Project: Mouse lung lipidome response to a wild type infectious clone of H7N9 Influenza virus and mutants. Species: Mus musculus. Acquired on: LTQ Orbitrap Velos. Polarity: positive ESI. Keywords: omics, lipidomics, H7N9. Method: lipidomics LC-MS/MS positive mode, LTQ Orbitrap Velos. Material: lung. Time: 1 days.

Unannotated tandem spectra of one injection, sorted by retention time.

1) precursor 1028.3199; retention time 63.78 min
237.079, 100%
238.079, 23%
239.075, 17%
311.097, 5%
223.064, 5%

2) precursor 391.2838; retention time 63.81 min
279.075, 100%
148.938, 94%
113.067, 30%
260.968, 24%
166.979, 19%
71.098, 15%
373.306, 9%

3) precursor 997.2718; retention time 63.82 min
237.079, 100%
238.080, 20%
239.076, 16%
223.064, 8%

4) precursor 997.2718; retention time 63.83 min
236.973, 100%
835.782, 43%
237.970, 36%
836.807, 35%
238.995, 25%
371.112, 13%
980.885, 13%
979.936, 12%
311.027, 12%
355.070, 10%
429.084, 9%
385.064, 9%
313.107, 8%
609.263, 7%
357.081, 6%
312.134, 6%
459.249, 6%
281.040, 5%

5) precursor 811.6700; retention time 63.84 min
752.615, 100%
751.656, 66%
184.017, 18%
670.679, 16%
793.724, 5%
628.605, 5%
750.750, 4%
627.604, 4%

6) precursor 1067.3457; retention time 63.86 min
1050.129, 100%
846.622, 70%
792.534, 63%
1015.041, 52%
787.533, 43%
763.911, 38%
636.535, 28%
812.629, 28%
881.886, 27%
811.703, 27%
635.565, 27%
674.778, 26%
638.604, 25%
417.427, 25%
1010.256, 24%
279.757, 24%
1033.015, 23%
802.228, 23%

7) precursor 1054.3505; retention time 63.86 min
977.316, 100%
1035.947, 12%
402.219, 9%
281.119, 8%
995.033, 7%
1019.449, 6%
966.187, 5%
429.183, 5%
976.280, 4%
879.688, 4%
355.349, 4%
920.708, 4%
325.002, 4%

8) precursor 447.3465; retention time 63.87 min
289.077, 100%
141.062, 69%
307.150, 28%
99.083, 16%

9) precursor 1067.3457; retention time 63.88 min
1050.013, 100%
1049.042, 95%
786.548, 75%
757.657, 55%
1007.954, 43%
1011.614, 39%
835.909, 34%
604.414, 34%
835.063, 31%
926.042, 30%
687.873, 24%
837.740, 23%
866.859, 23%
727.405, 22%
937.654, 22%
1007.170, 22%
787.226, 20%
759.486, 20%

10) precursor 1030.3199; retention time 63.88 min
237.079, 100%
239.076, 42%
238.079, 35%
311.098, 7%
240.077, 6%
163.060, 5%
223.062, 5%

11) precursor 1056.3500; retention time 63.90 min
979.362, 100%
1038.225, 40%
355.106, 21%
649.717, 21%
978.540, 19%
1011.833, 19%
875.302, 18%
282.039, 13%
843.029, 12%
775.620, 12%
651.501, 11%
1039.056, 11%
535.280, 11%
429.112, 9%
237.149, 8%
902.727, 8%
237.892, 8%
325.869, 7%

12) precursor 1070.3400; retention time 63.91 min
445.154, 100%
355.132, 44%
341.174, 33%
371.219, 30%
429.144, 25%
982.000, 21%
281.042, 19%
890.864, 18%
1053.195, 16%
572.439, 14%
519.598, 13%
1011.926, 12%
1054.226, 12%
837.574, 11%
237.057, 11%
912.023, 10%
827.833, 10%
810.964, 10%

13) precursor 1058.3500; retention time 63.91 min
981.338, 100%
371.233, 63%
940.808, 48%
683.399, 37%
651.595, 36%
674.925, 35%
864.691, 35%
829.651, 34%
799.560, 32%
759.386, 31%
1024.943, 31%
999.892, 29%
883.950, 28%
812.967, 28%
849.691, 26%
994.978, 26%
982.139, 25%
523.534, 25%

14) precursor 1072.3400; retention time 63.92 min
371.156, 100%
281.117, 49%
431.065, 47%
341.041, 46%
355.161, 44%
1011.980, 38%
267.124, 38%
995.373, 37%
356.090, 37%
372.443, 34%
357.179, 30%
447.187, 28%
505.221, 27%
282.064, 26%
430.146, 25%
341.977, 25%
343.108, 25%
429.201, 24%

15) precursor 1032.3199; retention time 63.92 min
237.079, 100%
239.076, 66%
238.080, 53%
240.076, 17%
223.066, 9%
826.714, 6%
894.717, 5%
712.044, 5%
925.234, 5%
650.418, 5%
762.983, 5%
427.336, 5%
481.979, 5%
633.135, 5%
156.954, 5%
314.014, 4%
204.994, 4%
112.122, 4%

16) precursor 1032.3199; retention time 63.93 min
983.215, 100%
1032.329, 60%
981.651, 4%

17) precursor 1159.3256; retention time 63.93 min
356.104, 100%
877.797, 96%
1143.424, 96%
1101.892, 64%
578.692, 63%
1112.158, 55%
429.083, 54%
355.158, 50%
1047.490, 48%
945.719, 41%
357.096, 39%
1098.177, 39%
1116.001, 37%
932.474, 37%
772.849, 37%
1127.313, 37%
998.995, 36%
815.090, 36%

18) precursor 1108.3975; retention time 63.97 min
1091.462, 100%
1092.219, 95%
835.798, 67%
754.829, 48%
1048.890, 47%
696.832, 43%
917.892, 41%
943.885, 41%
836.776, 39%
976.890, 39%
996.141, 38%
1077.795, 34%
781.818, 32%
1049.943, 31%
1010.069, 29%
823.943, 28%
979.567, 27%
732.671, 26%

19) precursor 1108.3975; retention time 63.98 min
835.802, 100%
1091.065, 85%
1090.033, 53%
1048.878, 40%
1049.932, 34%
1076.269, 31%
1047.948, 29%
1023.716, 28%
1050.925, 26%
1019.959, 24%
799.270, 22%
1028.665, 21%
1072.989, 20%
1078.863, 17%
993.071, 17%
699.727, 17%
1071.972, 16%
836.784, 16%

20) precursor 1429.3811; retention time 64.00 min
1370.434, 100%
1421.561, 49%
324.926, 46%
825.497, 45%
1412.623, 28%
562.835, 24%
356.063, 24%
415.985, 23%
1371.375, 18%
1335.447, 17%
873.622, 14%

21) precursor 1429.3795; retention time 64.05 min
856.710, 100%
1393.295, 100%
355.144, 79%
429.337, 70%
750.696, 60%
371.273, 44%
503.027, 35%
1369.413, 34%
829.703, 34%
1285.235, 31%
1069.001, 28%
1135.812, 25%
474.936, 23%
830.611, 22%
1315.719, 18%
1200.773, 17%
1065.427, 15%

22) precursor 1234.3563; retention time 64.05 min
1186.418, 100%
1217.095, 79%
430.127, 61%
1185.384, 59%
355.098, 57%
429.087, 42%
503.147, 32%
1189.249, 23%
340.911, 23%
475.516, 23%
810.714, 22%
504.006, 20%
623.454, 20%
996.771, 20%
751.440, 19%
760.854, 18%
1168.971, 18%
445.130, 17%

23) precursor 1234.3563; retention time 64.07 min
1185.296, 100%
1215.896, 35%
1174.261, 35%
503.244, 26%
1176.235, 26%
281.045, 16%
585.614, 16%
1044.145, 15%
355.038, 14%
1204.671, 13%
1199.531, 13%
798.729, 12%
693.621, 12%
1147.870, 12%
549.423, 11%
845.173, 11%
906.709, 10%
1072.107, 10%

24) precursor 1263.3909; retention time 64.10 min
354.994, 100%
428.984, 84%
1187.451, 71%
356.067, 62%
1201.285, 51%
431.136, 51%
357.082, 47%
652.862, 45%
1186.487, 43%
503.150, 39%
1255.553, 37%
504.163, 36%
342.033, 35%
1204.434, 34%
1156.859, 25%
343.016, 24%
281.825, 20%
445.023, 20%

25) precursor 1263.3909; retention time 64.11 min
355.063, 100%
429.081, 99%
1200.375, 70%
341.034, 56%
430.121, 53%
1186.424, 42%
1185.068, 26%
503.173, 24%
504.222, 17%
445.313, 16%
325.032, 16%
281.048, 15%
1202.869, 14%
356.126, 10%
371.132, 9%
1216.156, 9%
325.900, 8%
369.190, 8%

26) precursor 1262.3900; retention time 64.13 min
429.156, 100%
503.086, 77%
355.074, 77%
1185.305, 57%
341.077, 34%
281.065, 29%
324.973, 18%
1199.364, 16%
1184.117, 14%
1244.067, 13%
445.136, 11%
1057.814, 9%
963.191, 8%
1146.346, 8%
1169.105, 8%
1126.175, 6%
1205.593, 5%
905.481, 5%

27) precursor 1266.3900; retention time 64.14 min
1189.300, 100%
1203.219, 72%
429.042, 40%
1187.895, 39%
505.110, 37%
328.951, 31%
1248.480, 29%
507.161, 28%
1236.195, 28%
431.106, 26%
432.078, 26%
504.139, 25%
1206.998, 21%
447.165, 21%
430.169, 21%
295.027, 20%
503.088, 20%
879.940, 20%

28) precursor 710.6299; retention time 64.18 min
665.507, 100%
577.555, 23%
664.585, 16%
439.500, 14%
410.364, 13%
693.620, 11%
411.347, 9%
692.518, 9%
438.509, 9%
409.444, 9%
437.456, 6%
647.617, 5%
576.619, 5%
605.790, 5%

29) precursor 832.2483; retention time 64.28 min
355.070, 100%
299.062, 45%
221.084, 43%
281.052, 35%
149.045, 35%
285.010, 27%
359.029, 24%
415.037, 22%
239.095, 21%
225.043, 20%
341.018, 17%
344.977, 10%
400.985, 9%
356.071, 9%
167.056, 7%
184.073, 6%
429.089, 6%
418.996, 5%

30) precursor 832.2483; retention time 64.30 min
355.106, 100%
281.082, 29%
503.109, 23%
429.075, 17%
267.044, 13%
341.076, 8%
577.046, 6%
415.050, 5%
221.109, 5%
356.028, 4%

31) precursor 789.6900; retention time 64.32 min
184.024, 100%
185.006, 11%
771.748, 10%

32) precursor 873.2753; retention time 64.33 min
184.073, 100%
274.969, 25%
146.982, 13%
599.504, 12%
814.589, 7%
690.596, 7%
95.085, 6%
164.007, 5%
544.600, 5%
259.915, 5%
859.322, 5%
104.976, 5%
190.207, 5%
549.077, 5%
393.948, 4%
92.104, 4%
262.285, 4%
267.889, 4%

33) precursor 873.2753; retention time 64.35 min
813.776, 100%
814.670, 62%
599.528, 62%
688.679, 54%
855.906, 42%
854.955, 31%
812.955, 21%
731.622, 19%
183.998, 16%
829.723, 16%
830.642, 13%
732.732, 12%
815.803, 8%
689.718, 8%
811.829, 7%
687.842, 7%
828.728, 6%
856.769, 6%

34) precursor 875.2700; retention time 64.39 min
734.613, 100%
164.008, 41%
120.966, 30%
184.073, 27%
712.631, 21%
733.610, 21%
832.589, 8%
425.398, 8%
426.404, 5%

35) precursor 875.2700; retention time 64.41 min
831.633, 100%
733.679, 97%
734.682, 63%
832.672, 61%
690.685, 8%
751.712, 7%
857.845, 7%
601.654, 7%
815.691, 7%
856.838, 4%

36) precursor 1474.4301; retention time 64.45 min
875.531, 100%
873.504, 88%
599.599, 26%
876.272, 23%
901.524, 20%
602.671, 15%
855.504, 15%
600.284, 6%
610.138, 5%
601.551, 5%
503.114, 4%

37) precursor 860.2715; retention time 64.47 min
355.150, 100%
674.576, 55%
801.735, 53%
800.465, 47%
841.907, 46%
677.621, 42%
503.234, 39%
815.380, 39%
675.749, 36%
281.134, 34%
817.658, 25%
814.693, 21%
693.786, 18%
673.660, 16%
653.716, 15%
842.884, 15%
603.540, 15%
773.696, 15%

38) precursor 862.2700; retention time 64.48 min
802.662, 100%
803.689, 71%
677.788, 35%
844.772, 14%
678.818, 13%
775.596, 11%
827.594, 9%
356.091, 9%
843.571, 9%
817.269, 9%
616.600, 9%
764.892, 8%
415.071, 8%
721.710, 8%
763.749, 8%
267.144, 7%
780.672, 7%
799.813, 7%

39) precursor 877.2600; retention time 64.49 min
736.785, 100%
735.705, 94%
834.613, 25%
859.132, 23%
859.822, 21%
833.358, 18%
813.980, 15%
842.772, 15%
817.376, 14%
795.822, 12%
603.676, 12%
245.114, 9%
558.433, 8%
339.080, 8%
831.714, 8%
579.690, 7%
860.971, 7%
818.865, 7%

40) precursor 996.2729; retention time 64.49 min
237.001, 100%
355.026, 16%
311.113, 16%
371.129, 12%
429.083, 9%
607.136, 9%
385.089, 8%
445.079, 8%
459.102, 8%
341.031, 8%
681.154, 8%
503.147, 6%
280.986, 5%
266.928, 5%
533.205, 4%

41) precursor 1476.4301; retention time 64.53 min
875.533, 100%
876.410, 61%
877.496, 59%
600.549, 46%
874.490, 37%
599.671, 31%
602.645, 17%
873.631, 16%
902.624, 10%
576.935, 7%
772.603, 6%
850.594, 4%

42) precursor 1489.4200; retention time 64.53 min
873.610, 100%
772.465, 98%
887.639, 96%
1366.372, 81%
889.910, 80%
1443.324, 76%
897.437, 67%
1444.656, 58%
1045.240, 11%

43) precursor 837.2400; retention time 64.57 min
777.636, 100%
778.650, 67%
357.043, 43%
358.041, 30%
356.056, 22%
355.056, 17%
359.049, 16%
283.127, 10%
652.655, 9%
360.035, 7%
282.015, 7%
506.208, 6%
505.156, 6%
281.007, 6%
776.677, 6%
507.125, 6%
432.180, 6%
820.148, 5%

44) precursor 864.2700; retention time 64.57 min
184.073, 100%
146.982, 78%
681.576, 76%
659.596, 42%
311.829, 15%
465.339, 15%
613.302, 14%
319.242, 13%
96.973, 13%
200.185, 13%
176.887, 12%
165.951, 11%
108.980, 11%
93.995, 10%

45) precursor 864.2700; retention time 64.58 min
805.615, 100%
804.744, 27%
681.616, 19%
819.028, 8%
679.654, 8%
800.799, 7%
709.457, 6%
845.783, 6%
806.477, 5%
782.607, 5%
723.716, 4%
678.806, 4%

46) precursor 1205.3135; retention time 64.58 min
355.224, 100%
371.110, 75%
356.154, 58%
429.157, 50%
430.080, 50%
445.080, 44%
357.304, 42%
1146.342, 41%
431.334, 39%
343.082, 37%
447.265, 32%
266.993, 27%
326.044, 26%
372.199, 24%
915.503, 24%
1151.223, 23%
340.855, 22%
503.350, 20%

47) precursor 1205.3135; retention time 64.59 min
371.064, 100%
355.009, 92%
429.186, 82%
446.189, 70%
340.996, 49%
445.194, 48%
356.099, 39%
372.187, 34%
281.062, 32%
1188.320, 25%
267.069, 23%
1063.698, 21%
1009.620, 20%
1059.675, 19%
1187.573, 16%
519.217, 16%
504.021, 15%
653.722, 14%

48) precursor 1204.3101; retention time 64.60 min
429.037, 100%
355.154, 96%
445.163, 95%
503.124, 90%
1186.187, 58%
340.965, 57%
371.169, 56%
1144.815, 45%
325.031, 33%
265.007, 26%
326.942, 25%
281.291, 22%
358.880, 19%
835.914, 18%
741.278, 17%
371.910, 16%
849.037, 16%
1145.870, 16%

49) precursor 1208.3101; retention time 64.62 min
1190.245, 100%
834.371, 64%
343.055, 64%
1191.149, 59%
431.274, 58%
446.203, 57%
282.118, 49%
594.870, 41%
372.089, 37%
267.176, 31%
371.243, 27%
359.136, 27%
341.070, 26%
358.120, 26%
967.343, 26%
1173.023, 25%
324.973, 22%
282.934, 21%

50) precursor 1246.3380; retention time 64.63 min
1229.076, 100%
1230.121, 49%
770.838, 38%
1027.776, 33%
1187.719, 28%
1203.779, 26%
954.126, 26%
1188.609, 24%
537.099, 21%
1187.044, 20%
836.029, 17%
795.123, 17%
991.968, 15%
992.843, 14%
861.178, 13%
1202.041, 13%
1182.457, 13%
520.110, 12%

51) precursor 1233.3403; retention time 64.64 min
1215.255, 100%
371.217, 60%
741.751, 47%
1173.288, 42%
356.150, 40%
503.142, 34%
445.302, 32%
1175.247, 29%
578.381, 28%
846.739, 27%
1198.068, 24%
552.143, 24%
1132.755, 23%
281.172, 23%
936.196, 23%
1078.925, 23%
805.658, 22%
929.717, 22%

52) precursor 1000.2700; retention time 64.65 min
237.079, 100%
239.075, 39%
238.080, 30%
223.061, 8%
240.079, 8%
90.977, 6%
115.989, 6%
401.033, 6%
347.868, 6%
516.357, 6%
600.736, 6%
570.510, 6%
755.938, 5%
210.116, 5%

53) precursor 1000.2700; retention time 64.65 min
237.066, 100%
238.083, 56%
239.074, 48%
838.753, 24%
313.189, 14%
982.003, 14%
357.182, 11%
431.217, 11%
982.887, 10%
461.284, 10%
447.161, 10%
837.878, 9%
311.275, 9%
373.196, 9%
240.141, 9%
312.147, 8%
387.205, 8%
429.145, 8%

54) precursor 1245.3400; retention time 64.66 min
1245.349, 100%
1227.355, 18%
694.027, 15%
1185.639, 14%
1183.972, 14%
882.053, 13%
567.345, 12%
894.289, 11%
1211.375, 10%
1104.970, 10%
1230.055, 10%
512.274, 9%
978.461, 9%
864.892, 9%
1197.056, 9%
692.295, 8%
964.048, 8%
1188.173, 8%

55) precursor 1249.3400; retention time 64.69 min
1057.247, 100%
1189.082, 79%
1230.962, 51%
871.771, 42%
1232.157, 38%
1005.055, 36%
1186.314, 35%
965.063, 32%
1216.234, 32%
1138.308, 30%
1156.911, 29%
966.672, 29%
953.195, 28%
813.752, 27%
341.764, 27%
854.567, 24%
283.009, 23%
545.400, 22%

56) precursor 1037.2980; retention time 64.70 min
1019.143, 100%
1019.998, 88%
430.266, 57%
384.305, 45%
402.353, 37%
1020.937, 30%
952.637, 26%
727.461, 26%
412.328, 22%
977.850, 21%
992.961, 21%
960.802, 21%
976.747, 20%
897.780, 19%
757.597, 19%
755.703, 18%
950.109, 18%
849.943, 17%

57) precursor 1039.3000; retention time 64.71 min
1021.059, 100%
1022.032, 96%
835.844, 77%
823.689, 28%
952.080, 26%
980.967, 25%
979.010, 23%
1005.138, 22%
976.478, 21%
892.762, 21%
691.619, 21%
995.039, 18%
898.595, 17%
934.060, 15%
965.747, 15%
403.134, 15%
866.817, 15%
733.667, 14%

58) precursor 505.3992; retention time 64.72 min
487.511, 100%
283.103, 85%
460.418, 60%
281.062, 57%
417.085, 48%
282.110, 37%
488.438, 28%
445.324, 23%
343.145, 18%
486.725, 17%
469.503, 15%
298.967, 13%
428.503, 12%
489.126, 11%
373.398, 10%
418.153, 10%
221.038, 10%
429.428, 9%

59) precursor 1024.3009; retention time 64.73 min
1005.999, 100%
1006.982, 54%
963.731, 49%
835.762, 37%
836.617, 28%
862.726, 27%
979.886, 24%
964.737, 19%
937.062, 19%
417.419, 17%
961.824, 17%
815.342, 16%
905.311, 15%
992.926, 14%
935.830, 14%
1008.059, 14%
1008.904, 13%
838.891, 13%

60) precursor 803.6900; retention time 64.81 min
183.996, 100%
662.659, 26%
785.739, 26%
184.981, 24%
760.547, 10%
784.770, 8%
185.993, 8%
759.554, 7%
747.322, 5%

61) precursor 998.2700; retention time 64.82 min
237.079, 100%
238.079, 24%
239.076, 20%
163.059, 4%
311.097, 4%

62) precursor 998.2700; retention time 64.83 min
237.049, 100%
238.024, 31%
311.106, 28%
239.108, 23%
429.177, 13%
503.174, 8%
835.961, 8%
280.950, 8%
460.234, 8%
430.090, 8%
355.099, 7%
312.122, 7%
836.847, 7%
445.211, 6%
505.289, 6%
357.089, 6%
609.305, 5%
965.260, 5%

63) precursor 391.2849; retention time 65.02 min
279.108, 100%
148.978, 97%
113.097, 37%
260.986, 24%
166.952, 20%
373.296, 9%

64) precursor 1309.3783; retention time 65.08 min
1260.179, 100%
1274.215, 28%
1258.437, 18%
355.090, 14%
504.169, 11%
356.128, 8%
1278.770, 6%
1194.994, 6%
917.066, 5%
873.789, 5%
578.243, 4%

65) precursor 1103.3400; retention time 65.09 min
237.079, 100%
238.079, 33%
239.076, 23%
223.063, 5%
163.061, 5%
311.097, 5%

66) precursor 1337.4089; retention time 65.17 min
1261.299, 100%
1275.420, 77%
356.119, 49%
355.130, 47%
431.168, 47%
430.113, 42%
1274.546, 32%
343.058, 25%
505.261, 23%
1039.537, 19%
281.878, 16%
357.079, 14%
577.045, 13%
965.350, 12%
1052.205, 12%
326.927, 12%
1277.157, 10%
800.298, 9%

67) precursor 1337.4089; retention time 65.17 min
355.152, 100%
430.092, 83%
429.079, 80%
1274.373, 79%
503.179, 74%
341.074, 60%
356.086, 51%
1260.396, 48%
999.948, 43%
371.245, 42%
577.240, 35%
325.150, 35%
342.161, 28%
1038.389, 28%
415.206, 25%
281.196, 25%
1243.323, 25%
519.089, 22%

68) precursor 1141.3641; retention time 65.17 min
631.397, 100%
1132.763, 98%
626.347, 77%
559.738, 73%
558.560, 70%
937.084, 63%
574.786, 53%
571.864, 51%
823.772, 45%
886.270, 45%
516.416, 41%
685.677, 40%
1036.944, 37%
839.778, 35%
862.762, 35%
612.177, 33%
531.433, 33%
785.028, 32%

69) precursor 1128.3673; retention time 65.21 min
1052.294, 100%
1084.894, 20%
1111.548, 16%
1083.914, 15%
1101.709, 12%
237.976, 8%
634.703, 8%
1049.302, 8%
1011.188, 8%
1070.847, 8%
889.075, 7%
1099.153, 7%
923.837, 6%
846.702, 6%
1080.275, 5%
904.612, 5%
787.186, 5%
1037.299, 5%

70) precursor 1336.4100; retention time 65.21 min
429.144, 100%
503.136, 94%
1259.348, 57%
354.998, 55%
1273.338, 46%
281.017, 23%
341.054, 16%
1274.169, 15%
1276.323, 14%
371.328, 13%
946.991, 12%
327.080, 10%
445.243, 10%
902.975, 9%
324.940, 9%
1185.427, 9%
814.708, 8%
531.610, 8%

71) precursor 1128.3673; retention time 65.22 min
1051.345, 100%
1083.622, 34%
355.173, 17%
1071.201, 7%
806.650, 6%
429.031, 6%
763.550, 5%
865.473, 5%
836.203, 5%
843.984, 5%
1041.494, 5%
561.542, 4%

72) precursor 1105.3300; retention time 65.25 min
237.079, 100%
239.076, 53%
238.079, 53%
240.077, 13%
163.060, 8%
311.098, 7%
223.063, 6%
313.095, 5%
241.071, 5%

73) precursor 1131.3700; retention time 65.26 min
1054.478, 100%
1053.650, 88%
1112.901, 52%
1113.974, 38%
1071.014, 31%
882.009, 26%
355.386, 25%
951.881, 25%
1053.038, 25%
876.219, 23%
788.686, 21%
1046.029, 20%
1035.007, 19%
523.535, 17%
786.104, 16%
403.986, 16%
793.677, 16%
521.341, 14%

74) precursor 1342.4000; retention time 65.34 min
431.044, 100%
1324.164, 70%
1197.005, 56%
359.057, 54%
355.117, 49%
697.240, 48%
281.017, 39%
893.708, 36%
639.248, 32%
666.610, 31%
1324.856, 31%
371.232, 30%
447.172, 30%
715.853, 29%
1279.407, 29%
1277.646, 27%
608.933, 26%
968.757, 26%
